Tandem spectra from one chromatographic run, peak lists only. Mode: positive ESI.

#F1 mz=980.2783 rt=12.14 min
"149.045","63" "167.056","21" "221.085","60" "225.043","42" "239.095","45" "281.051","48" "285.010","26" "299.062","100" "300.062","36" "301.060","28" "341.018","23" "344.977","19" "355.069","66" "356.070","27" "357.067","31" "359.028","61" "360.028","26" "361.026","26" "415.036","19" "429.088","37" "430.088","21" "431.087","30"

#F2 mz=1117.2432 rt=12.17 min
"149.045","56" "167.056","71" "225.043","31" "239.095","100" "240.097","22" "299.062","46" "359.028","26" "418.996","34" "460.952","27" "534.971","33" "535.972","30" "594.938","29" "595.937","36" "655.904","24" "684.009","22" "728.923","44" "729.923","70" "742.976","27" "743.978","49" "816.996","25" "817.995","62" "906.064","37"

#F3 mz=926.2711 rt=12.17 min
"149.045","26" "223.064","20" "281.053","23" "285.010","48" "286.011","28" "299.063","43" "300.063","30" "301.061","23" "355.070","100" "356.071","84" "357.069","70" "358.068","36" "359.029","36" "360.029","39" "361.027","38" "362.028","21" "371.101","25" "372.102","27" "429.089","20" "430.090","26" "431.088","28" "587.549","30"

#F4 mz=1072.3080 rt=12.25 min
"149.045","15" "167.055","5" "221.084","7" "223.064","10" "225.043","11" "227.022","4" "239.095","5" "268.978","12" "281.051","20" "285.010","41" "299.062","41" "324.987","5" "341.018","19" "344.976","5" "355.069","100" "359.028","51" "371.100","26" "373.080","4" "415.036","6" "429.088","31" "445.119","9" "503.107","3"

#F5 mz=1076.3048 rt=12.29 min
"149.045","37" "281.052","24" "285.010","48" "286.011","29" "287.008","34" "299.063","49" "300.063","26" "301.060","33" "341.019","18" "355.070","92" "356.071","72" "357.068","100" "358.069","32" "359.028","44" "360.029","35" "361.027","52" "371.101","23" "372.103","19" "373.099","27" "429.090","21" "430.090","23" "431.088","32"

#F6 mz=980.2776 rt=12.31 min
"149.045","45" "167.055","16" "221.084","50" "225.043","34" "227.022","9" "239.095","38" "268.978","7" "281.051","49" "283.030","5" "285.010","25" "295.103","10" "299.062","100" "341.018","25" "342.997","4" "344.976","17" "355.069","74" "359.028","69" "400.985","5" "415.036","25" "418.995","9" "429.088","55" "503.107","21"

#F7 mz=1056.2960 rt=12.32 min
"149.044","59" "167.055","19" "221.084","60" "222.085","16" "225.043","42" "239.094","46" "281.051","41" "282.052","14" "285.010","30" "299.062","87" "300.062","28" "301.060","23" "344.976","14" "355.069","100" "356.070","42" "357.068","42" "359.028","45" "360.029","18" "361.026","16" "415.036","17" "429.089","27" "431.089","14"

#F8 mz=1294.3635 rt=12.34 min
"149.044","19" "167.055","9" "221.084","12" "223.063","8" "225.043","14" "239.094","9" "268.978","17" "281.051","21" "285.010","43" "286.010","12" "299.062","46" "300.062","15" "341.017","16" "355.069","100" "356.070","39" "359.028","51" "360.028","21" "371.100","21" "372.101","8" "415.038","8" "429.089","32" "430.089","16"

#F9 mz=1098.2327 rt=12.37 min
"122.022","2" "149.044","4" "174.056","3" "183.894","3" "239.094","4" "281.053","6" "285.009","8" "299.062","10" "335.836","4" "341.017","6" "355.070","23" "359.027","12" "429.090","10" "531.486","6" "532.489","11" "533.492","7" "587.547","11" "588.550","13" "589.555","6" "932.318","4" "1098.233","100"

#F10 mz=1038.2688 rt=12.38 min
"149.045","63" "167.056","22" "221.085","58" "222.086","19" "225.043","41" "239.095","47" "240.095","13" "281.052","47" "282.052","15" "285.010","44" "299.062","100" "300.063","33" "341.018","16" "344.977","21" "355.070","97" "356.071","58" "359.029","56" "360.029","22" "415.038","22" "418.997","15" "429.090","17" "430.091","13"

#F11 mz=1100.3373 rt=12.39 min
"149.046","26" "167.058","10" "221.085","18" "239.098","12" "268.981","13" "281.054","23" "285.012","45" "287.007","13" "299.064","42" "341.021","16" "355.072","100" "357.069","14" "359.031","46" "371.105","30" "429.092","41" "467.106","20" "468.101","10" "541.125","88" "542.127","78" "615.146","22" "616.150","25" "811.603","10"

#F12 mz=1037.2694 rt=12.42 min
"149.045","49" "167.056","16" "221.085","46" "225.043","33" "227.022","11" "239.095","40" "268.979","14" "281.052","39" "283.031","7" "285.011","35" "299.062","77" "303.022","4" "324.988","4" "341.018","18" "344.977","18" "355.070","100" "359.029","50" "373.082","4" "415.037","20" "418.997","14" "429.090","20" "503.108","6"

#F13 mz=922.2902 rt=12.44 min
"149.045","12" "167.055","5" "221.084","4" "223.063","12" "225.043","9" "239.095","3" "268.978","11" "281.051","17" "285.010","37" "297.082","4" "299.062","35" "324.986","4" "341.018","15" "342.996","3" "344.976","3" "355.069","100" "359.028","42" "371.100","30" "415.036","5" "429.088","29" "445.119","11" "503.109","3"

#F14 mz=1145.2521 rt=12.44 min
"149.044","17" "221.084","10" "223.063","9" "225.043","10" "268.978","12" "281.051","19" "285.010","36" "299.062","40" "341.018","16" "355.070","100" "359.028","53" "371.101","23" "429.089","31" "445.119","7" "467.102","12" "468.103","7" "541.121","42" "542.122","39" "581.117","6" "615.139","12" "616.140","18" "1078.263","91"

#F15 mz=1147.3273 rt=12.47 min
"149.044","28" "221.084","11" "223.063","12" "225.043","14" "268.978","15" "281.051","22" "285.010","48" "286.010","13" "299.062","49" "300.063","14" "341.018","21" "355.070","100" "356.070","42" "357.068","35" "359.028","49" "360.029","21" "361.027","19" "371.101","21" "429.089","29" "430.091","15" "431.088","17" "1080.267","25"

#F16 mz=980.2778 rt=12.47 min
"149.046","77" "167.057","23" "221.086","57" "222.087","30" "225.045","43" "239.097","50" "281.054","58" "282.054","25" "285.013","29" "299.064","100" "300.065","59" "301.063","43" "341.021","24" "355.072","56" "356.073","51" "357.071","38" "359.031","56" "360.031","42" "361.030","38" "429.092","36" "430.092","36" "431.090","25"

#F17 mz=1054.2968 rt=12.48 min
"149.044","34" "167.055","12" "221.084","47" "225.043","30" "227.022","9" "239.094","35" "268.978","7" "281.051","35" "285.009","23" "295.103","8" "299.061","64" "341.017","15" "344.975","13" "355.069","100" "359.027","39" "369.121","4" "373.080","4" "400.985","4" "415.035","17" "418.994","9" "429.087","28" "503.106","10"

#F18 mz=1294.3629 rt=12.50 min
"149.044","23" "167.055","7" "221.083","9" "223.065","6" "225.043","16" "239.095","8" "268.978","18" "281.051","22" "285.010","43" "286.011","12" "299.062","45" "300.064","12" "341.018","17" "342.018","8" "344.977","6" "355.070","100" "356.070","37" "359.028","60" "360.028","21" "371.101","21" "429.089","34" "430.089","13"

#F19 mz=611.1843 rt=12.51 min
"91.057","20" "149.045","21" "167.055","8" "221.084","28" "222.085","18" "239.095","19" "240.096","12" "268.978","10" "269.978","7" "281.051","12" "282.052","11" "282.279","7" "285.010","29" "286.010","19" "299.062","21" "300.063","16" "310.311","7" "355.069","65" "356.070","100" "401.986","5" "416.037","7" "419.995","7"

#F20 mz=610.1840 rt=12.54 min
"91.057","12" "149.045","15" "167.055","6" "221.084","26" "225.043","2" "239.095","18" "268.979","10" "281.051","12" "285.010","29" "299.062","23" "344.976","5" "355.070","100" "371.101","2" "373.080","3" "400.985","4" "415.036","6" "418.995","7" "489.055","2"

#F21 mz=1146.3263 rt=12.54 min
"149.045","17" "167.056","5" "221.085","7" "223.064","9" "225.043","12" "227.022","4" "239.095","5" "268.979","14" "281.052","20" "283.031","4" "285.010","44" "299.062","40" "324.987","5" "341.018","20" "344.976","5" "355.070","100" "359.028","52" "371.101","27" "373.080","4" "415.037","7" "429.089","35" "445.120","9"

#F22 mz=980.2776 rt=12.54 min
"149.045","50" "167.055","18" "221.084","53" "225.043","35" "227.022","12" "239.095","42" "268.978","7" "281.051","49" "283.030","5" "285.010","24" "295.103","10" "299.062","100" "324.987","5" "341.018","29" "344.976","18" "355.070","79" "359.028","73" "369.122","5" "415.037","27" "418.995","9" "429.088","55" "503.107","22"

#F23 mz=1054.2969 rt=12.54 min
"149.044","38" "167.055","12" "221.084","51" "225.043","29" "227.022","9" "239.095","38" "268.978","9" "281.051","35" "283.031","5" "285.010","25" "295.103","8" "299.062","74" "324.986","4" "341.017","14" "344.976","16" "355.069","100" "359.027","44" "400.984","4" "415.035","21" "418.994","10" "429.088","32" "503.107","9"

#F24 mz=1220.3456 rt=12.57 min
"149.044","20" "221.084","9" "223.063","10" "225.042","14" "239.095","8" "268.978","14" "281.051","21" "285.010","47" "286.010","14" "299.062","45" "300.063","15" "341.018","19" "355.069","100" "356.070","37" "359.027","55" "360.028","22" "371.101","21" "372.102","9" "429.088","32" "430.088","13" "541.120","11" "1153.275","35"

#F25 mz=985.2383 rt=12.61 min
"149.044","90" "150.045","16" "167.055","38" "221.084","40" "222.085","16" "225.042","17" "239.095","34" "281.051","14" "299.061","35" "300.062","19" "344.975","16" "355.070","14" "460.951","20" "461.951","20" "534.969","31" "535.970","42" "594.937","34" "595.936","49" "668.954","49" "669.955","100" "684.006","18" "758.024","16"

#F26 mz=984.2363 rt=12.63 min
"149.044","83" "167.055","28" "221.084","44" "225.043","20" "239.095","32" "281.051","16" "285.010","12" "299.062","35" "301.060","11" "344.976","18" "355.069","17" "359.027","15" "361.026","9" "418.994","14" "460.950","24" "534.969","52" "594.936","56" "608.987","10" "612.947","13" "668.954","100" "683.005","18" "757.024","14"

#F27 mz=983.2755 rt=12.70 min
"149.045","73" "167.055","28" "221.085","40" "225.043","19" "239.095","34" "281.052","18" "285.010","12" "299.062","36" "301.060","11" "344.977","17" "355.070","21" "359.028","15" "361.026","10" "418.995","14" "460.952","27" "534.971","47" "594.938","52" "608.990","10" "612.948","14" "668.956","100" "683.008","18" "757.027","13"

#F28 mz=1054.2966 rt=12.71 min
"149.045","52" "167.055","19" "221.085","63" "222.086","16" "225.043","38" "227.022","14" "239.095","44" "281.052","40" "282.053","16" "285.010","28" "299.062","86" "300.063","33" "341.018","16" "344.976","17" "355.069","100" "356.070","52" "359.028","40" "360.028","22" "415.036","18" "416.037","14" "429.089","27" "430.089","19"

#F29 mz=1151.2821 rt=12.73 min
"149.044","4" "281.051","3" "285.010","6" "286.010","3" "287.007","5" "299.062","5" "300.062","4" "301.059","4" "355.069","10" "356.070","9" "357.067","12" "358.067","6" "359.027","4" "360.028","4" "361.025","6" "362.026","3" "371.100","3" "373.098","3" "430.089","3" "431.087","4" "432.087","3" "1151.280","100"

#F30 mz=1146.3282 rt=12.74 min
"149.045","16" "167.055","4" "221.085","7" "223.064","9" "225.043","10" "227.022","3" "239.095","5" "268.978","13" "281.052","19" "285.010","41" "299.062","38" "324.987","4" "341.018","21" "342.997","3" "344.976","4" "355.070","100" "359.028","47" "371.101","24" "415.037","5" "429.089","34" "445.120","8" "503.107","4"

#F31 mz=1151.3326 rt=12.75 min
"149.044","32" "281.051","24" "285.009","54" "286.010","34" "287.007","37" "299.061","48" "300.062","34" "301.059","36" "343.015","22" "355.069","91" "356.069","76" "357.067","100" "358.067","57" "359.027","43" "360.028","36" "361.025","53" "362.025","27" "372.101","22" "373.097","27" "430.089","24" "431.087","34" "432.086","22"

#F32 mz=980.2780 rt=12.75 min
"149.045","60" "167.055","21" "221.085","54" "225.043","41" "239.095","45" "281.052","49" "282.052","16" "285.010","28" "299.062","100" "300.063","30" "301.060","32" "341.018","22" "355.070","67" "356.070","26" "357.068","30" "359.028","59" "360.029","24" "361.026","31" "415.037","20" "429.089","37" "430.090","25" "431.087","30"

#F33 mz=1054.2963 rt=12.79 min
"149.045","37" "167.055","11" "221.085","50" "225.043","30" "227.022","9" "239.095","38" "268.978","7" "281.051","33" "283.029","4" "285.010","23" "295.103","10" "299.062","71" "341.018","14" "344.976","15" "355.069","100" "359.028","40" "373.080","4" "400.983","4" "415.036","18" "418.995","8" "429.088","30" "503.107","12"

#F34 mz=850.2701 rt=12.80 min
"149.044","17" "223.063","19" "268.978","15" "281.051","22" "285.010","46" "286.010","16" "287.007","19" "299.062","45" "300.062","17" "301.060","18" "341.018","17" "355.069","100" "356.070","55" "357.068","76" "359.028","40" "360.028","21" "361.026","29" "371.101","31" "372.101","18" "373.097","25" "429.089","20" "431.087","24"

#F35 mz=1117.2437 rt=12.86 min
"149.045","100" "150.045","19" "167.055","31" "221.084","57" "225.043","27" "239.095","50" "299.063","31" "344.976","19" "418.995","28" "419.996","19" "460.949","23" "461.954","22" "534.971","24" "535.976","25" "594.942","23" "595.936","21" "668.963","18" "669.960","18" "728.923","25" "729.922","42" "817.991","33" "892.004","23"

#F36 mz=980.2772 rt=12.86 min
"149.045","62" "167.055","24" "221.084","59" "225.043","41" "239.095","46" "281.051","53" "285.010","33" "299.062","100" "300.063","32" "301.060","29" "341.018","25" "344.977","16" "355.069","87" "356.069","26" "357.067","28" "359.028","69" "360.028","25" "361.026","27" "415.036","20" "429.088","42" "430.090","22" "431.087","29"

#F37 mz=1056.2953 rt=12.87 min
"149.045","57" "167.055","23" "221.085","64" "222.086","14" "225.043","39" "239.095","46" "281.051","42" "285.010","27" "299.062","83" "300.062","28" "301.060","19" "341.018","18" "355.069","100" "356.070","40" "357.067","40" "359.028","42" "360.028","16" "361.026","15" "415.036","18" "429.088","23" "430.088","13" "431.087","14"

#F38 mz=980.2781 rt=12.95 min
"149.045","50" "167.055","17" "221.084","53" "225.043","36" "227.022","11" "239.095","39" "268.978","7" "281.051","48" "283.030","6" "285.010","26" "295.104","9" "299.062","100" "324.986","7" "341.018","26" "342.997","5" "344.976","20" "355.069","72" "359.028","67" "415.036","28" "418.995","10" "429.088","52" "503.106","22"

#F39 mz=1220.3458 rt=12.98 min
"149.044","23" "167.055","9" "221.084","9" "223.063","10" "225.043","15" "239.095","9" "268.977","17" "281.051","24" "285.010","47" "286.009","10" "299.062","47" "300.062","17" "341.017","23" "355.069","100" "356.070","45" "359.028","57" "360.028","21" "371.100","19" "372.102","9" "429.088","33" "430.089","18" "1153.276","13"

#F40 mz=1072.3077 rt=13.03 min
"149.044","22" "167.055","8" "221.084","13" "223.064","10" "225.043","11" "239.094","8" "268.978","12" "281.051","23" "285.010","39" "299.062","43" "324.987","4" "341.017","20" "342.996","5" "344.976","9" "355.069","100" "359.028","57" "371.101","22" "415.037","16" "418.993","4" "429.088","42" "445.121","7" "503.107","10"

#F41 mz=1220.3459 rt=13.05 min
"149.044","17" "167.055","5" "221.084","8" "223.064","8" "225.042","12" "239.095","5" "268.978","16" "281.051","20" "285.010","43" "299.062","37" "341.017","17" "342.997","4" "344.975","7" "355.069","100" "359.028","51" "371.100","23" "373.081","4" "415.038","5" "429.088","35" "445.119","6" "503.105","3" "1152.280","7"

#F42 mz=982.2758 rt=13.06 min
"149.044","60" "167.055","21" "221.084","47" "225.043","38" "239.094","39" "281.051","44" "285.009","37" "299.061","100" "300.062","27" "301.059","26" "341.017","24" "344.976","15" "355.069","85" "356.069","22" "357.067","23" "359.027","64" "360.028","20" "361.025","26" "415.036","19" "429.088","40" "430.089","19" "431.086","23"

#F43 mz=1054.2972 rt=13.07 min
"149.044","78" "167.055","32" "221.084","83" "222.085","32" "225.043","58" "239.095","71" "240.095","21" "281.051","45" "282.052","21" "285.010","32" "299.062","100" "300.062","52" "301.060","38" "355.069","90" "356.070","75" "357.068","54" "358.067","22" "359.029","43" "360.028","35" "361.026","22" "429.088","22" "430.089","20"

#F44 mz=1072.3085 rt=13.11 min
"149.045","29" "167.055","13" "221.084","13" "223.064","12" "225.043","13" "239.094","12" "268.979","15" "281.052","20" "285.010","40" "286.011","12" "299.062","52" "300.062","17" "341.018","18" "342.018","11" "355.069","100" "356.070","50" "359.028","59" "360.028","32" "371.101","17" "415.037","14" "429.089","38" "430.090","24"

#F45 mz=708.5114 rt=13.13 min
"383.147","9" "439.211","34" "495.149","2" "495.189","3" "495.274","100" "551.338","62" "607.401","52" "663.465","41" "708.512","3"

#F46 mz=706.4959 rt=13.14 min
"383.150","10" "439.138","2" "439.214","38" "495.152","3" "495.190","5" "495.278","100" "551.237","2" "551.342","56" "607.406","48" "663.469","39"

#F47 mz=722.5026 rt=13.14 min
"89.061","100" "133.088","72" "164.133","3" "177.115","12" "239.152","5" "250.792","3" "283.179","7" "327.207","83" "370.690","4" "397.280","8" "398.281","7" "439.208","7" "491.351","4" "495.273","21" "551.338","15" "607.401","10" "613.091","4" "630.956","4" "663.466","9" "690.034","4"

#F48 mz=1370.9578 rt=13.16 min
"327.078","2" "383.140","5" "439.203","22" "495.266","81" "551.328","57" "607.391","59" "663.453","100" "708.510","18"

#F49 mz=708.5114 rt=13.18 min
"383.147","8" "439.211","34" "495.149","2" "495.189","3" "495.274","100" "551.338","65" "607.402","51" "663.465","42" "708.511","3"

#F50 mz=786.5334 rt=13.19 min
"124.087","100" "383.141","4" "439.204","18" "495.266","49" "551.329","27" "607.391","23" "663.453","19"

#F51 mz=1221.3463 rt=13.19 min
"149.045","25" "167.055","10" "221.085","10" "225.043","15" "268.979","14" "281.051","23" "285.010","46" "286.011","15" "299.062","45" "300.063","15" "341.018","22" "355.069","100" "356.070","38" "357.068","27" "359.028","56" "360.028","20" "361.026","13" "371.101","21" "429.088","30" "430.089","13" "431.086","11" "559.516","73"

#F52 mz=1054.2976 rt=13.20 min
"149.045","40" "167.055","13" "221.084","52" "225.043","31" "227.022","9" "239.095","37" "268.979","7" "281.051","37" "283.030","4" "285.010","26" "295.104","9" "299.062","80" "341.018","16" "344.976","15" "355.069","100" "359.028","48" "369.122","5" "373.080","5" "415.036","19" "418.995","8" "429.088","28" "503.107","11"

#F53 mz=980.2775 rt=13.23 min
"149.045","55" "167.055","21" "221.084","59" "222.085","16" "225.043","39" "239.095","43" "281.051","51" "282.052","20" "285.010","22" "299.062","100" "300.063","39" "341.018","25" "344.976","20" "355.069","68" "356.070","34" "359.028","60" "360.028","36" "415.036","25" "429.088","44" "430.089","38" "503.107","16" "504.107","19"

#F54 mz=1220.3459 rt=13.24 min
"149.045","20" "167.055","6" "221.084","8" "223.063","8" "225.043","12" "227.023","4" "239.094","6" "268.978","12" "281.051","21" "283.030","4" "285.010","38" "299.062","42" "324.986","5" "341.017","19" "344.976","6" "355.069","100" "359.028","50" "371.100","23" "373.079","4" "415.035","6" "429.088","32" "445.120","8"

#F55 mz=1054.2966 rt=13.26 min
"149.045","49" "167.055","16" "221.085","55" "222.085","15" "225.043","36" "239.095","42" "240.096","12" "281.051","36" "282.052","15" "285.010","27" "299.062","78" "300.062","31" "341.017","15" "344.976","17" "355.069","100" "356.070","53" "359.028","42" "360.028","21" "415.036","18" "416.037","11" "429.089","24" "430.089","19"

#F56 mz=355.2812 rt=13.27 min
"73.046","10" "79.066","3" "91.057","10" "183.045","3" "268.313","3" "279.342","3" "355.282","100"

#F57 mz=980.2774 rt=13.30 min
"149.045","48" "167.055","19" "221.085","54" "225.043","39" "227.022","12" "239.095","41" "268.978","9" "281.052","50" "283.030","6" "285.010","25" "295.104","10" "299.062","100" "324.987","5" "341.018","27" "342.997","4" "344.976","20" "355.070","76" "359.028","70" "415.036","25" "418.995","9" "429.089","59" "503.108","23"

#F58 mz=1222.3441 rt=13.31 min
"149.045","30" "221.085","11" "225.043","17" "268.979","18" "281.052","25" "285.010","49" "286.010","13" "287.008","11" "299.062","58" "300.063","16" "301.060","11" "341.019","21" "355.070","100" "356.071","41" "357.068","30" "359.029","52" "360.029","23" "361.026","15" "371.101","20" "429.090","28" "430.090","15" "431.088","14"

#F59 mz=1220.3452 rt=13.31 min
"149.045","20" "167.055","8" "221.085","9" "223.064","9" "225.043","12" "227.022","5" "239.096","8" "268.979","14" "281.052","18" "285.010","45" "299.062","45" "324.988","5" "341.018","21" "344.976","6" "355.070","100" "359.029","62" "371.101","22" "373.081","5" "415.038","9" "429.090","37" "445.121","8" "503.108","5"

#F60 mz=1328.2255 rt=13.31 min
"149.046","100" "167.057","30" "221.086","63" "225.045","31" "239.097","42" "299.064","27" "419.000","29" "460.955","38" "534.976","37" "535.975","31" "536.971","26" "594.943","23" "670.959","24" "790.898","23" "849.860","23" "850.863","48" "923.879","23" "924.882","75" "938.932","36" "1012.952","33" "1027.002","36" "1115.076","33"

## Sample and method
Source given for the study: Amycolatopsis japonicum
MS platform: Orbitrap ID-X
Study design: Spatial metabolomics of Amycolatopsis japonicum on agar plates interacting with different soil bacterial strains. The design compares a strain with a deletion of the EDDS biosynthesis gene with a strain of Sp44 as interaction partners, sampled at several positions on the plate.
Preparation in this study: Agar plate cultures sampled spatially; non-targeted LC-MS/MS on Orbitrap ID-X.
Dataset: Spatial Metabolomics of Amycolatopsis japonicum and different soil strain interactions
